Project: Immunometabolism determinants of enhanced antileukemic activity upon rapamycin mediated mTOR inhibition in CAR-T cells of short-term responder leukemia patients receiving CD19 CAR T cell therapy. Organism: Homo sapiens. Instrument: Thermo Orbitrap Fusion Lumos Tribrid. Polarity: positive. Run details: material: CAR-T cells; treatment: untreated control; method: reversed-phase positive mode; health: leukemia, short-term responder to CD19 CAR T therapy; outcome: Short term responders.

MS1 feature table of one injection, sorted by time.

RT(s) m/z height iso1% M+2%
270 128.0192 5.0e5 - -
270 137.1324 5.6e5 - -
273 107.9504 4.3e5 - -
274 136.9532 6.3e5 - -
275 139.9633 3.9e5 - -
275 118.0862 1.6e6 - -
275 128.0192 5.8e5 - -
275 126.9505 3.4e5 - -
277 137.1325 6.0e5 - -
277 123.0804 4.7e5 - -
278 467.8008 6.2e5 - -
278 485.8117 4.2e5 - -
278 113.9637 2.0e6 - -
279 125.9862 8.6e5 - -
281 128.0192 5.4e5 - -
281 137.9869 4.4e5 - -
281 141.0910 3.6e5 - -
283 128.9507 7.7e5 - -
284 107.9504 4.7e5 - -
285 137.1325 6.7e5 - -
285 140.9821 3.4e5 - -
287 102.9703 6.9e5 - -
287 128.0192 5.5e5 - -
289 125.9862 8.8e5 - -
289 137.1324 6.2e5 - -
289 107.9504 5.1e5 - -
291 107.9504 4.6e5 - -
291 110.0087 3.5e5 - -
292 140.9820 3.0e5 - -
294 149.0449 3.6e5 - -
295 163.9403 1.9e6 - -
297 113.9637 2.0e6 - -
297 136.9532 7.2e5 - -
297 128.0192 5.4e5 - -
297 110.0087 3.0e5 - -
298 143.9590 4.5e5 - -
299 137.1325 5.9e5 15 -
300 102.9702 6.6e5 - -
300 125.9862 8.6e5 - -
300 107.9504 4.8e5 - -
300 140.9820 3.5e5 - -
300 110.0087 3.5e5 - -
303 102.9702 6.8e5 - -
303 118.0862 1.5e6 - -
303 122.0874 7.6e5 - -
305 118.0863 1.2e6 - -
306 144.9611 8.7e5 - -
306 137.9869 4.8e5 - -
307 104.0575 1.3e6 - -
308 128.0192 5.4e5 - -
308 110.0087 3.7e5 - -
308 102.9703 6.7e5 - -
308 107.9504 4.9e5 - -
309 120.0808 2.2e6 - -
310 168.0862 9.0e5 - -
311 102.9702 5.8e5 - -
311 143.9590 4.9e5 - -
311 140.9821 3.5e5 - -
312 116.9661 2.0e6 - -
312 121.0786 8.9e5 - -
312 122.0680 4.8e5 - -
313 285.0098 3.0e5 - -
314 225.0607 5.4e5 - -
314 108.0524 1.7e6 - -
314 119.0685 1.1e6 - -
314 183.0847 6.0e5 - -
314 543.1709 4.4e5 - -
314 575.1531 4.0e5 - -
314 265.0380 3.6e5 - -
314 139.1118 3.2e5 - -
315 120.0764 1.3e6 - -
315 267.0144 7.8e5 - -
315 149.6127 4.6e5 - -
315 283.0304 3.9e5 - -
315 409.0731 3.4e5 - -
315 355.1540 3.4e5 - -
316 387.0910 6.5e5 - -
316 251.0420 5.3e5 - -
316 553.1720 5.1e5 - -
316 149.0790 4.9e5 - -
316 169.4345 4.0e5 - -
316 395.0993 3.9e5 - -
316 205.0456 3.8e5 - -
316 432.0890 3.0e5 - -
316 333.1720 1.7e6 - -
316 552.1659 6.0e5 - -
316 537.2013 5.8e5 - -
316 167.3868 3.4e5 - -
316 164.7934 3.0e5 - -
317 574.1473 4.0e5 - -
317 137.0791 3.2e5 - -
317 126.1365 3.0e5 - -
317 211.0535 6.9e5 - -
317 211.0795 3.4e5 - -
317 268.9784 3.0e5 - -
319 298.0828 5.7e5 - -
319 167.1119 4.0e5 - -
319 166.7927 3.2e5 - -
319 155.1067 3.2e5 - -
319 113.9637 1.7e6 - -
